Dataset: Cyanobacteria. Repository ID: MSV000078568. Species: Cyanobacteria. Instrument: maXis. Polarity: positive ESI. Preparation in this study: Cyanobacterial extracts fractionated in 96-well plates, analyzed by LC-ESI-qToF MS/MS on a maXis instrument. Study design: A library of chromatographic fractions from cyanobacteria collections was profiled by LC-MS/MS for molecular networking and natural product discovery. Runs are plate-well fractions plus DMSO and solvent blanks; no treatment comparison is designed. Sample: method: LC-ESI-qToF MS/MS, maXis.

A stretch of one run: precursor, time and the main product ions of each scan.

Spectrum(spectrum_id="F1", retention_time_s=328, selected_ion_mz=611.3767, data={76.8889: 0.04, 119.0927: 0.04, 123.1183: 0.04, 137.0907: 0.04, 147.0866: 0.05, 179.0700: 0.04, 184.9584: 0.04, 190.0993: 0.04, 191.0685: 0.19, 191.8699: 0.04, 193.0793: 0.04, 210.1359: 0.03, 213.1219: 0.15, 217.0527: 0.04, 231.0957: 0.26, 232.0983: 0.05, 263.1383: 0.05, 271.1240: 0.04, 279.1908: 1.00, 280.1942: 0.16, 281.1996: 0.05, 295.1570: 0.06, 301.1739: 0.34, 302.1794: 0.05, 313.1634: 0.06, 314.1614: 0.04, 331.1884: 0.04, 339.1944: 0.18, 355.1495: 0.16, 355.1820: 0.11, 357.2027: 0.88, 358.2062: 0.22, 359.2151: 0.23, 432.1550: 0.04, 599.1443: 0.04, 609.1631: 0.04})

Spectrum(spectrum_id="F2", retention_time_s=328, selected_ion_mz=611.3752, data={95.0440: 0.02, 131.0488: 0.03, 150.0690: 0.03, 175.0396: 0.03, 179.0688: 0.04, 191.0648: 0.16, 201.0220: 0.02, 203.1085: 0.02, 213.1246: 0.09, 214.8827: 0.03, 229.1210: 0.02, 230.1254: 0.04, 231.0982: 0.21, 232.0975: 0.05, 246.0619: 0.02, 279.1907: 0.68, 280.1934: 0.16, 295.1573: 0.02, 296.1615: 0.02, 301.1722: 0.34, 302.1782: 0.06, 303.1777: 0.02, 313.1289: 0.03, 339.1939: 0.07, 340.1941: 0.03, 353.1428: 0.02, 355.1541: 0.05, 355.1850: 0.03, 356.1800: 0.02, 357.2025: 1.00, 358.2060: 0.10, 359.2203: 0.05, 407.2492: 0.02, 551.3515: 0.03, 573.3886: 0.02, 593.3338: 0.02})

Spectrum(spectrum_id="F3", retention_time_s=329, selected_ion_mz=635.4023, data={116.9867: 0.03, 149.9927: 0.03, 157.1024: 0.03, 172.0454: 0.04, 215.1424: 0.03, 241.0739: 0.03, 245.1355: 0.03, 248.1330: 0.04, 249.1373: 0.03, 256.8136: 0.03, 261.1503: 0.03, 266.1789: 0.03, 270.1421: 0.04, 295.1562: 0.05, 299.1598: 0.03, 301.0928: 0.03, 301.1205: 0.03, 301.1733: 1.00, 302.1764: 0.20, 341.2132: 0.04, 359.2096: 0.05, 361.1704: 0.18, 362.1731: 0.07, 363.1769: 0.04, 376.2229: 0.03, 376.2529: 0.03, 377.1608: 0.03, 377.2005: 0.03, 377.2496: 0.03, 379.1874: 0.22, 379.2470: 0.04, 423.2278: 0.04, 541.3370: 0.03, 557.3839: 0.03, 603.3273: 0.03, 631.3845: 0.03})

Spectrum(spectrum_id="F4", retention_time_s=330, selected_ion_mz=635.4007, data={121.0953: 0.05, 153.0899: 0.06, 171.1176: 0.05, 174.2193: 0.07, 181.0201: 0.07, 189.1563: 0.05, 195.1374: 0.05, 209.1135: 0.05, 213.0473: 0.06, 216.1599: 0.06, 261.9684: 0.07, 263.1377: 0.05, 265.1543: 0.05, 277.0874: 0.05, 279.1898: 0.05, 281.1890: 0.07, 296.1595: 0.05, 297.1143: 0.05, 299.1935: 0.06, 301.1741: 1.00, 302.1741: 0.37, 303.1795: 0.05, 319.1241: 0.05, 360.2516: 0.06, 361.1703: 0.14, 363.1738: 0.05, 377.2271: 0.06, 379.1827: 0.28, 380.1841: 0.09, 383.1374: 0.07, 536.1962: 0.06, 554.3582: 0.05, 597.3543: 0.05, 616.4716: 0.06, 617.4307: 0.07, 633.3627: 0.05})

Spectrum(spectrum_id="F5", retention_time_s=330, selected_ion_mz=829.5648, data={260.1579: 0.05, 279.1901: 0.06, 299.9962: 0.05, 301.1719: 0.15, 301.2385: 0.06, 358.3878: 0.06, 390.1465: 0.06, 427.1973: 0.05, 429.3061: 0.06, 447.2595: 0.06, 448.1986: 0.06, 449.2020: 0.06, 451.2418: 0.06, 494.2849: 0.06, 537.1645: 0.05, 541.3241: 0.07, 570.3152: 0.05, 573.0609: 0.06, 573.3416: 1.00, 573.4803: 0.05, 573.5767: 0.07, 574.3467: 0.30, 575.3491: 0.10, 575.6080: 0.06, 577.3173: 0.03, 579.3597: 0.21, 580.3978: 0.06, 591.1928: 0.06})

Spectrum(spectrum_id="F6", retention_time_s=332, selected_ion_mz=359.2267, data={67.9275: 0.05, 117.0688: 0.04, 121.0230: 0.04, 122.0955: 0.04, 129.0653: 0.05, 150.1978: 0.05, 151.1139: 0.04, 159.1148: 0.06, 165.0565: 0.05, 172.0614: 0.04, 173.1046: 0.04, 179.0715: 0.04, 191.0673: 0.73, 192.0704: 0.19, 192.1104: 0.04, 193.1933: 0.06, 203.1103: 0.04, 220.9294: 0.05, 228.0983: 0.05, 264.1215: 0.05, 271.1267: 0.05, 279.1917: 1.00, 280.1931: 0.16, 290.6861: 0.05, 295.1552: 0.04, 296.1956: 0.04, 298.9457: 0.05, 301.2148: 0.04, 303.0097: 0.05, 311.1243: 0.05, 339.1901: 0.05, 346.1840: 0.04, 351.2050: 0.08, 357.1288: 0.07, 357.2006: 0.27, 357.2505: 0.07})

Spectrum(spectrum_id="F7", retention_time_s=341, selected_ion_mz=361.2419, data={121.9356: 0.12, 139.1139: 0.11, 141.0837: 0.11, 149.0560: 0.11, 151.1090: 0.12, 152.0391: 0.10, 153.0185: 0.10, 153.0726: 0.11, 191.0965: 0.10, 193.0798: 0.10, 203.0819: 0.11, 211.1127: 0.10, 213.1622: 0.11, 230.1243: 0.16, 231.1443: 0.17, 235.0886: 0.11, 241.0800: 0.14, 249.1422: 0.10, 253.1382: 0.11, 263.1519: 0.10, 279.1927: 0.18, 280.1947: 0.11, 281.1852: 0.26, 286.3092: 0.12, 292.1198: 0.13, 293.1773: 0.18, 294.1678: 0.12, 299.2057: 0.14, 301.1689: 0.11, 301.2315: 0.13, 313.1756: 0.32, 333.1736: 0.11, 341.1906: 0.11, 359.0890: 0.14, 359.1717: 0.16, 359.2163: 1.00})

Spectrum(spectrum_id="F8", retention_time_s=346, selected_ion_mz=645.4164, data={55.0538: 0.03, 113.0911: 0.03, 175.1070: 0.05, 207.0965: 0.39, 213.0785: 0.03, 223.0671: 0.03, 234.0672: 0.03, 237.0761: 0.03, 247.1299: 0.18, 248.1268: 0.07, 251.1015: 0.03, 290.2278: 0.03, 317.2060: 0.16, 318.2104: 0.08, 332.2076: 0.03, 332.7955: 0.03, 333.1719: 0.12, 334.1693: 0.06, 335.2187: 1.00, 335.9846: 0.03, 336.2197: 0.17, 337.1411: 0.04, 337.2240: 0.05, 339.1981: 0.03, 349.1449: 0.05, 349.2305: 0.05, 350.1982: 0.03, 350.9957: 0.03, 351.1814: 0.13, 354.2772: 0.03, 365.1293: 0.03, 376.2138: 0.03, 425.2573: 0.03, 456.1673: 0.03, 506.2947: 0.04, 643.3541: 0.04})

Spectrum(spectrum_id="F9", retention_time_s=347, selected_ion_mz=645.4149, data={109.0242: 0.05, 157.1024: 0.04, 177.0517: 0.05, 192.1120: 0.08, 195.0928: 0.04, 196.0963: 0.04, 204.0725: 0.04, 206.0876: 0.07, 207.0978: 0.73, 208.1019: 0.06, 222.2026: 0.04, 234.0669: 0.04, 249.2157: 0.04, 307.1388: 0.04, 317.2066: 0.09, 318.2179: 0.05, 320.2122: 0.04, 333.1702: 0.06, 335.2165: 1.00, 336.2225: 0.21, 337.2182: 0.10, 345.0916: 0.04, 349.1446: 0.04, 349.2277: 0.06, 350.2335: 0.04, 351.1787: 0.06, 361.2325: 0.06, 362.1722: 0.05, 371.1548: 0.05, 447.3131: 0.04, 465.1587: 0.04, 466.2969: 0.04, 473.3070: 0.05, 483.3227: 0.04, 517.2809: 0.04, 627.3921: 0.06})

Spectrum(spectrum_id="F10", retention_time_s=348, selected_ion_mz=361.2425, data={135.0751: 0.10, 161.1311: 0.20, 189.0880: 0.21, 193.0798: 0.09, 230.1271: 1.00, 231.1298: 0.18, 263.1574: 0.17, 271.1309: 0.12, 293.1723: 0.10, 359.2151: 0.35})

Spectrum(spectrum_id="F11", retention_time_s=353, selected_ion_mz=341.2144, data={105.0661: 0.28, 107.0948: 0.23, 109.0639: 0.20, 129.0699: 0.21, 133.1008: 0.44, 139.0698: 0.21, 149.1277: 0.20, 150.1004: 0.19, 163.0756: 0.26, 173.1225: 0.20, 175.1453: 0.39, 179.0813: 0.25, 184.1208: 0.21, 185.1296: 0.22, 189.0195: 0.20, 195.1347: 0.31, 197.1325: 0.22, 202.1489: 0.22, 205.1607: 0.21, 207.1382: 0.20, 215.1925: 0.21, 216.1747: 0.23, 223.1715: 0.24, 227.1405: 0.20, 239.1843: 0.28, 245.1828: 0.19, 253.1604: 0.23, 257.1902: 0.28, 275.2005: 1.00, 276.2012: 0.34, 291.2294: 0.23, 299.2039: 0.21, 320.2238: 0.19, 321.2416: 0.41, 325.2176: 0.33, 339.1929: 0.67})

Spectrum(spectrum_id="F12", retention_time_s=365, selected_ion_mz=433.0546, data={97.0630: 0.06, 140.0503: 0.16, 145.1024: 0.06, 152.1481: 0.06, 194.0628: 0.08, 207.0950: 0.07, 223.0643: 0.06, 227.0473: 0.06, 249.1219: 0.06, 263.1150: 0.16, 263.1221: 0.07, 264.1234: 0.07, 285.1029: 0.22, 286.1017: 0.07, 295.0970: 0.06, 298.0928: 0.06, 299.1934: 0.06, 322.0724: 0.13, 339.0408: 0.07, 341.2101: 0.06, 343.2167: 0.06, 357.2080: 0.06, 359.1681: 0.06, 360.0777: 0.06, 386.2524: 0.06, 395.0692: 0.62, 396.0751: 0.28, 397.0666: 0.33, 398.0686: 0.10, 399.0611: 0.13, 400.0722: 0.08, 403.2832: 0.07, 427.2589: 0.06, 430.3128: 0.06, 430.8827: 0.06, 431.0462: 1.00})

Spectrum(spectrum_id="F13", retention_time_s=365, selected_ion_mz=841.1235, data={140.0513: 0.02, 146.1014: 0.02, 175.0793: 0.02, 263.1209: 0.07, 285.1021: 0.23, 286.1036: 0.03, 311.0198: 0.02, 337.1086: 0.04, 357.2018: 0.02, 359.0926: 0.03, 361.2351: 0.02, 371.2707: 0.02, 389.2349: 0.02, 395.0702: 0.36, 396.0711: 0.05, 397.0683: 0.23, 397.1212: 0.02, 398.0726: 0.04, 399.0668: 0.06, 420.2938: 0.02, 431.0472: 0.94, 431.0922: 0.04, 431.3166: 0.03, 432.0496: 0.16, 433.0448: 1.00, 433.1546: 0.02, 434.0454: 0.19, 435.0407: 0.34, 436.0433: 0.05, 437.0404: 0.03, 438.0430: 0.02, 499.3286: 0.02, 523.7155: 0.03, 557.2438: 0.02, 735.8701: 0.02})

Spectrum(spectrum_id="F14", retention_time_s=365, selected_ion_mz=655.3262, data={135.1152: 0.16, 189.1590: 0.23, 196.1423: 0.22, 231.1624: 0.18, 237.1652: 0.19, 257.1841: 0.17, 283.1983: 0.17, 292.9095: 0.17, 301.2142: 0.27, 303.1551: 0.18, 303.2314: 0.28, 317.2057: 0.49, 320.2327: 0.18, 340.1448: 0.18, 359.2118: 0.22, 360.1721: 0.21, 361.2303: 1.00, 362.2318: 0.37, 385.2361: 0.20, 400.2195: 0.17, 464.2244: 0.18, 470.1179: 0.19, 482.2174: 0.17, 493.2243: 0.20, 494.2126: 0.30, 518.2913: 0.17, 537.2675: 0.17, 558.0709: 0.17, 567.2438: 0.26, 594.2550: 0.18, 595.2881: 0.64, 596.2982: 0.26, 597.3022: 0.18, 614.5851: 0.21, 624.2861: 0.30, 629.2618: 0.18})

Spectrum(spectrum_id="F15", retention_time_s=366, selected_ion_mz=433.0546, data={66.9841: 0.03, 75.9650: 0.02, 93.0367: 0.03, 140.0530: 0.08, 209.0525: 0.02, 216.0365: 0.02, 217.0909: 0.03, 226.9448: 0.03, 235.0591: 0.03, 251.1264: 0.03, 259.0797: 0.03, 263.1235: 0.09, 264.1234: 0.03, 285.1004: 0.26, 286.1027: 0.03, 287.1013: 0.04, 306.1280: 0.03, 309.0461: 0.02, 317.2309: 0.03, 321.0802: 0.07, 325.2104: 0.03, 337.1099: 0.02, 342.2284: 0.02, 351.2638: 0.02, 360.0957: 0.03, 362.2332: 0.06, 363.2335: 0.02, 373.1474: 0.03, 374.1323: 0.02, 395.0699: 0.65, 396.0735: 0.15, 397.0674: 0.56, 398.0717: 0.08, 399.0633: 0.06, 403.1784: 0.03, 431.0468: 1.00})

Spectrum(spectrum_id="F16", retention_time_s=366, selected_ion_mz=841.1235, data={140.0503: 0.04, 229.1087: 0.04, 246.0804: 0.04, 263.1204: 0.07, 264.1143: 0.04, 285.1009: 0.24, 285.1458: 0.03, 286.1020: 0.08, 287.0995: 0.05, 321.0746: 0.03, 349.0218: 0.03, 356.8663: 0.03, 361.2292: 0.08, 362.2378: 0.03, 395.0688: 0.45, 396.0689: 0.09, 397.0683: 0.31, 398.0768: 0.10, 399.0625: 0.08, 422.1595: 0.04, 430.7096: 0.04, 431.0482: 1.00, 431.2288: 0.05, 432.0466: 0.23, 433.0429: 0.91, 434.0455: 0.14, 435.0370: 0.29, 436.0520: 0.05, 476.0655: 0.04, 481.2901: 0.03, 501.1258: 0.04, 501.2430: 0.04, 519.1196: 0.03, 648.2132: 0.03, 666.3474: 0.04, 793.5266: 0.04})

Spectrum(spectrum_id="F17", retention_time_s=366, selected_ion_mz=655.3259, data={155.0807: 0.12, 187.1311: 0.16, 191.1098: 0.12, 200.1086: 0.12, 206.1190: 0.13, 217.1524: 0.11, 227.1788: 0.13, 241.1969: 0.14, 255.0939: 0.13, 263.1319: 0.14, 287.1096: 0.15, 317.2078: 0.27, 319.2257: 0.13, 322.2382: 0.12, 359.2287: 0.14, 361.2318: 1.00, 362.2390: 0.15, 397.0801: 0.12, 437.2342: 0.12, 441.7571: 0.14, 451.2025: 0.12, 493.3415: 0.11, 496.2623: 0.18, 519.2465: 0.13, 521.2501: 0.11, 535.2662: 0.16, 539.2085: 0.13, 554.2817: 0.11, 567.2720: 0.14, 595.2917: 0.38, 596.2887: 0.19, 623.2856: 0.13, 624.3030: 0.13, 627.2973: 0.16, 628.2739: 0.23, 636.0284: 0.15})

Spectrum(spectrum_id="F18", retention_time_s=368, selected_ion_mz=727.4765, data={116.0477: 0.33, 163.0778: 0.25, 185.0098: 0.25, 227.0167: 0.25, 256.0738: 0.27, 257.1515: 0.25, 279.1194: 0.25, 306.1070: 0.25, 317.2099: 0.29, 323.2142: 0.28, 341.2275: 0.25, 361.2329: 1.00, 362.2377: 0.77, 363.2385: 0.53, 371.1623: 0.30, 385.2314: 0.51, 386.3029: 0.80, 387.2465: 0.24, 388.2731: 0.35, 389.2657: 0.42, 391.1833: 0.54, 391.2376: 0.38, 391.2783: 0.25, 392.2492: 0.42, 394.1615: 0.30, 409.1548: 0.26, 410.1820: 0.25, 455.1086: 0.31, 473.0686: 0.27, 478.7260: 0.31, 573.3307: 0.26, 602.1050: 0.31, 610.0132: 0.38, 648.3925: 0.25, 665.3302: 0.26, 725.3536: 0.25})

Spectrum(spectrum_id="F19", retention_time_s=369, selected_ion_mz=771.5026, data={166.0987: 0.03, 213.0457: 0.04, 220.9231: 0.03, 230.1043: 0.03, 247.1997: 0.04, 263.1589: 0.06, 266.0686: 0.04, 269.1128: 0.04, 270.2011: 0.03, 275.1506: 0.04, 302.2234: 0.03, 331.2795: 0.04, 333.1748: 0.03, 361.2328: 1.00, 362.2371: 0.33, 363.2379: 0.13, 395.0723: 0.03, 408.1778: 0.03, 414.2357: 0.03, 416.1823: 0.03, 429.2354: 0.03, 430.2380: 0.04, 433.0374: 0.03, 433.2752: 0.04, 434.2818: 0.06, 435.0371: 0.06, 435.2062: 0.03, 436.3280: 0.04, 437.1557: 0.03, 437.2108: 0.03, 489.1471: 0.03, 557.2432: 0.04, 576.2616: 0.04, 711.4557: 0.03, 753.4084: 0.03, 768.5208: 0.03})

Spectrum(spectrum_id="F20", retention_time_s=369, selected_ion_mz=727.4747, data={196.1198: 0.12, 205.1347: 0.11, 273.1404: 0.12, 295.0925: 0.30, 313.1749: 0.11, 343.1057: 0.12, 355.1469: 0.14, 357.2003: 0.12, 361.2333: 1.00, 362.2362: 0.28, 363.2416: 0.10, 364.2893: 0.12, 367.1401: 0.11, 373.1441: 0.28, 377.2730: 0.11, 385.2337: 0.54, 386.2336: 0.41, 386.3004: 0.34, 387.1757: 0.12, 387.2302: 0.14, 387.3059: 0.18, 388.2340: 0.27, 389.0853: 0.10, 389.2671: 0.36, 391.1609: 0.12, 391.2430: 0.17, 392.2582: 0.31, 392.3033: 0.10, 393.1722: 0.10, 394.1740: 0.12, 439.1262: 0.13, 479.2625: 0.10, 570.7042: 0.12, 633.3367: 0.11, 651.3698: 0.10, 687.8453: 0.12})

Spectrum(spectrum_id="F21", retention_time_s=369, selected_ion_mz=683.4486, data={149.1312: 0.33, 160.0398: 0.31, 169.0823: 0.32, 169.1004: 0.38, 183.1199: 0.32, 201.1237: 0.31, 217.0794: 0.37, 239.9901: 0.32, 253.1145: 0.40, 255.1960: 0.28, 257.1072: 0.31, 260.1544: 0.33, 289.1506: 0.29, 305.1194: 0.31, 321.2426: 0.31, 325.2144: 0.36, 339.9682: 0.31, 343.2311: 0.35, 345.1992: 0.45, 345.2310: 0.30, 348.2604: 0.31, 349.1896: 0.38, 359.2130: 0.66, 361.2313: 1.00, 361.3777: 0.40, 362.2391: 0.69, 367.1363: 0.56, 381.3392: 0.33, 411.0538: 0.34, 478.2392: 0.29, 487.2517: 0.31, 522.2403: 0.54, 546.3500: 0.32, 582.9266: 0.29, 609.2562: 0.30, 681.3587: 0.40})

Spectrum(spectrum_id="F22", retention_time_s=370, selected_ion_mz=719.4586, data={153.0700: 0.06, 161.0587: 0.07, 163.9204: 0.07, 171.9515: 0.06, 173.0546: 0.07, 203.1469: 0.06, 217.0838: 0.12, 233.1850: 0.06, 247.1990: 0.10, 251.1279: 0.10, 252.0739: 0.06, 280.1349: 0.06, 285.1641: 0.07, 287.1625: 0.07, 295.1532: 0.11, 339.1935: 0.06, 352.9074: 0.07, 356.1903: 0.07, 359.2123: 0.09, 361.2335: 0.86, 362.2378: 0.28, 363.1856: 0.10, 363.2454: 0.08, 364.2056: 0.06, 365.2135: 0.07, 377.2087: 0.09, 381.1993: 0.18, 381.2537: 0.06, 383.2162: 0.30, 385.2358: 1.00, 386.2366: 0.15, 386.3004: 0.09, 463.3079: 0.10, 507.3432: 0.08, 554.1935: 0.06, 663.2436: 0.06})

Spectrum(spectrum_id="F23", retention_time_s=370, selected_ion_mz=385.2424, data={107.0453: 0.10, 133.1025: 0.26, 150.0979: 0.11, 177.0495: 0.10, 177.0887: 0.12, 191.0855: 0.12, 192.0856: 0.13, 213.1241: 0.20, 215.1107: 0.13, 217.0823: 1.00, 218.0887: 0.29, 218.1279: 0.10, 219.0813: 0.11, 244.1367: 0.15, 257.1119: 0.18, 257.1292: 0.17, 257.1436: 0.15, 258.1481: 0.11, 276.2051: 0.11, 278.2564: 0.13, 280.0920: 0.10, 282.1744: 0.11, 284.9091: 0.12, 289.1781: 0.12, 298.1877: 0.27, 314.6952: 0.10, 323.1078: 0.11, 324.2021: 0.10, 329.1441: 0.11, 339.1906: 0.13, 345.1207: 0.17, 347.2514: 0.11, 357.1907: 0.11, 365.2095: 0.15, 365.7728: 0.11, 383.2206: 0.32})

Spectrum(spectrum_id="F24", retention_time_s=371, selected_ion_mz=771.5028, data={119.0735: 0.06, 153.0554: 0.06, 183.0690: 0.06, 209.0444: 0.07, 213.1332: 0.06, 227.0984: 0.06, 244.0776: 0.06, 249.1126: 0.08, 270.1360: 0.08, 285.1107: 0.06, 308.1614: 0.10, 347.7448: 0.09, 349.1901: 0.07, 357.1735: 0.07, 361.2319: 1.00, 362.2388: 0.48, 362.2934: 0.08, 363.2371: 0.17, 364.2176: 0.06, 387.2437: 0.06, 403.1995: 0.06, 405.2402: 0.07, 407.2379: 0.07, 409.2325: 0.06, 429.2050: 0.07, 431.2548: 0.06, 432.0942: 0.06, 434.2679: 0.08, 435.2751: 0.08, 436.2247: 0.09, 436.2995: 0.06, 438.2103: 0.07, 452.3036: 0.06, 461.1293: 0.07, 751.5891: 0.07, 767.5320: 0.07})

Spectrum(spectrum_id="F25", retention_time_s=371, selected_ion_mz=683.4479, data={104.9995: 0.20, 191.0195: 0.25, 199.0885: 0.20, 231.1474: 0.18, 236.0479: 0.18, 241.1110: 0.18, 259.1445: 0.21, 263.1358: 0.18, 279.1284: 0.19, 302.2134: 0.20, 333.2972: 0.21, 336.2286: 0.21, 345.2166: 0.18, 347.1967: 0.18, 349.1752: 0.23, 349.2124: 0.20, 360.2176: 0.22, 361.2347: 1.00, 361.2874: 0.20, 362.2363: 0.45, 365.1450: 0.34, 367.1863: 0.20, 374.2681: 0.19, 383.2972: 0.19, 385.2440: 0.18, 391.1969: 0.18, 403.2474: 0.18, 405.2361: 0.18, 445.2834: 0.18, 450.2488: 0.18, 451.1023: 0.18, 473.1740: 0.19, 488.3337: 0.18, 507.2579: 0.19, 556.3751: 0.20, 661.3033: 0.18})

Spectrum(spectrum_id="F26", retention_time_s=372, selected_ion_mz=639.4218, data={167.0855: 0.16, 169.0956: 0.16, 197.0606: 0.16, 209.0473: 0.17, 235.1255: 0.14, 246.1281: 0.17, 248.1807: 0.19, 253.1753: 0.17, 258.1461: 0.14, 261.1093: 0.18, 295.1760: 0.17, 299.1163: 0.16, 301.1733: 1.00, 302.1725: 0.20, 303.1796: 0.28, 316.1833: 0.16, 318.9502: 0.16, 337.2369: 0.19, 339.2025: 0.16, 341.1958: 0.14, 355.2002: 0.14, 359.2163: 0.15, 361.2323: 0.59, 363.2342: 0.14, 375.1855: 0.21, 379.1425: 0.15, 383.2079: 0.22, 383.2361: 0.14, 402.2373: 0.18, 409.2531: 0.15, 424.1631: 0.17, 476.2923: 0.14, 488.9281: 0.14, 490.9017: 0.16, 536.1507: 0.14, 622.3817: 0.14})

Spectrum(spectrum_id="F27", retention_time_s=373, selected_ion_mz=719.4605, data={181.1997: 0.05, 217.0836: 0.06, 219.0785: 0.04, 233.1429: 0.04, 247.2027: 0.06, 251.1284: 0.08, 264.1411: 0.04, 273.1476: 0.04, 287.1368: 0.05, 291.0938: 0.05, 291.1617: 0.05, 309.1843: 0.04, 311.0483: 0.04, 331.1789: 0.05, 340.1929: 0.05, 359.2130: 0.07, 361.2325: 0.70, 362.2339: 0.20, 363.1902: 0.08, 363.2470: 0.10, 364.2478: 0.07, 375.2537: 0.06, 381.1984: 0.14, 382.1964: 0.07, 383.2168: 0.11, 384.2223: 0.06, 385.2344: 1.00, 386.2329: 0.14, 405.2175: 0.05, 407.2289: 0.05, 419.2341: 0.06, 463.3080: 0.10, 463.3592: 0.05, 475.3416: 0.05, 481.3154: 0.05, 498.3113: 0.05})

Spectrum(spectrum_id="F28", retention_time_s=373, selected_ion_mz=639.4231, data={94.0995: 0.18, 129.0652: 0.18, 156.0789: 0.22, 171.0679: 0.29, 199.0910: 0.18, 207.0777: 0.20, 227.0561: 0.23, 231.1077: 0.21, 265.0665: 0.26, 273.1931: 0.25, 277.2212: 0.24, 301.1393: 0.24, 301.1758: 1.00, 303.0925: 0.20, 319.2268: 0.18, 325.1822: 0.20, 337.3788: 0.18, 339.0955: 0.20, 339.1908: 0.19, 347.1730: 0.20, 357.1602: 0.23, 359.2093: 0.18, 361.2300: 0.74, 362.2356: 0.23, 373.1364: 0.18, 375.1983: 0.20, 383.2227: 0.20, 471.7674: 0.26, 512.7866: 0.20, 538.2576: 0.23, 564.6392: 0.20, 591.3905: 0.31, 601.4226: 0.19, 636.2905: 0.20, 637.1392: 0.19, 637.4501: 0.21})

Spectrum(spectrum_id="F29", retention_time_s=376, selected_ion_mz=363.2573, data={115.9751: 0.02, 135.0774: 0.02, 138.0645: 0.02, 161.1068: 0.02, 173.0940: 0.02, 183.1185: 0.02, 183.1470: 0.03, 193.0723: 0.03, 203.1840: 0.03, 210.1190: 0.02, 223.8199: 0.02, 232.1404: 0.03, 233.1447: 0.03, 234.1545: 0.03, 234.8810: 0.02, 235.1293: 0.04, 237.1328: 0.03, 259.2084: 0.02, 263.1615: 0.03, 263.2002: 0.02, 266.2507: 0.02, 274.1901: 0.09, 275.1941: 0.03, 275.7156: 0.02, 279.2398: 0.02, 286.3117: 0.02, 292.9435: 0.02, 305.9441: 0.02, 315.1933: 0.09, 321.1109: 0.02, 323.2794: 0.02, 343.2148: 0.06, 344.2350: 0.02, 361.1094: 0.02, 361.2331: 1.00, 361.2910: 0.05})

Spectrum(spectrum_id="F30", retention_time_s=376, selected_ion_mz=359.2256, data={91.0529: 0.07, 97.0629: 0.07, 131.0868: 0.06, 131.9619: 0.09, 135.0411: 0.07, 145.0975: 0.07, 148.1171: 0.07, 149.1337: 0.07, 151.0796: 0.07, 157.8844: 0.07, 159.1248: 0.06, 165.0871: 0.06, 173.0547: 0.07, 173.1412: 0.09, 177.1288: 0.07, 179.1051: 0.07, 190.0633: 0.08, 191.0657: 1.00, 192.0712: 0.12, 193.1351: 0.07, 210.1479: 0.07, 212.1492: 0.08, 219.0399: 0.07, 226.9603: 0.07, 235.1264: 0.07, 246.1131: 0.07, 257.1085: 0.07, 274.1889: 0.29, 275.1991: 0.07, 299.1933: 0.07, 315.1874: 0.18, 316.1954: 0.07, 339.7410: 0.07, 341.2040: 0.13, 343.2424: 0.08, 357.2928: 0.07})
